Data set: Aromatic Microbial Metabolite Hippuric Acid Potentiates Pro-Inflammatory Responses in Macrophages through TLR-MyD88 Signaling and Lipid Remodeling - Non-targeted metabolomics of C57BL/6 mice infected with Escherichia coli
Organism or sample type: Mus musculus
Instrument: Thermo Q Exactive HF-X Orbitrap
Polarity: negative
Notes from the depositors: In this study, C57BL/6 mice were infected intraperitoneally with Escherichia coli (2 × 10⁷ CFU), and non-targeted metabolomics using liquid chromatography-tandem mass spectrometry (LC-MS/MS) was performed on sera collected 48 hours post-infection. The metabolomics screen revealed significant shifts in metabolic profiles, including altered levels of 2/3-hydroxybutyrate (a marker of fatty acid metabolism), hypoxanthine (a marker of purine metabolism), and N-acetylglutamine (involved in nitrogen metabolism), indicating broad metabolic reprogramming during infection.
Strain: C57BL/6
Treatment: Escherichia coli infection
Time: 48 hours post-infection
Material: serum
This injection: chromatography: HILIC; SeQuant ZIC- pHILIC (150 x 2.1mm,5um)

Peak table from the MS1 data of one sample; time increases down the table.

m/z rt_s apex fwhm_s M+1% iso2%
95.980 6 5.0e5 17 - -
213.015 8 4.2e5 24 - -
112.986 9 2.7e6 8 - -
76.970 9 5.8e5 9 - -
121.029 13 2.1e6 7 - -
86.000 14 4.6e5 8 - -
143.108 16 2.7e6 11 - -
157.123 16 2.6e6 10 - -
112.986 19 2.9e6 11 - -
115.076 19 2.4e6 16 - -
121.029 20 2.2e6 9 - -
171.139 20 1.6e6 17 - -
163.113 20 8.5e5 10 - -
95.980 22 5.1e5 6 - -
86.000 22 4.1e5 28 - -
75.009 25 1.8e6 52 - -
73.029 25 1.2e6 14 - -
154.087 25 5.0e5 7 - -
143.108 26 2.8e6 7 - -
115.076 26 2.4e6 5 - -
84.009 26 1.6e6 45 - -
76.970 27 5.4e5 15 - -
194.906 27 4.7e5 5 - -
194.906 31 4.9e5 41 - -
91.022 34 3.1e6 21 - -
115.076 34 2.3e6 8 - -
87.045 34 1.9e6 45 - -
76.970 34 5.9e5 13 - -
172.958 34 5.8e5 13 - -
219.176 35 3.7e6 46 - -
112.986 35 2.9e6 18 - -
157.123 35 2.5e6 21 - -
116.928 35 7.6e5 16 - -
128.035 35 4.3e5 45 5 -
143.108 39 2.7e6 15 - -
154.087 39 4.8e5 11 - -
163.113 40 9.2e5 26 - -
95.980 40 5.4e5 19 - -
115.076 41 2.3e6 9 - -
85.030 41 7.1e5 49 - -
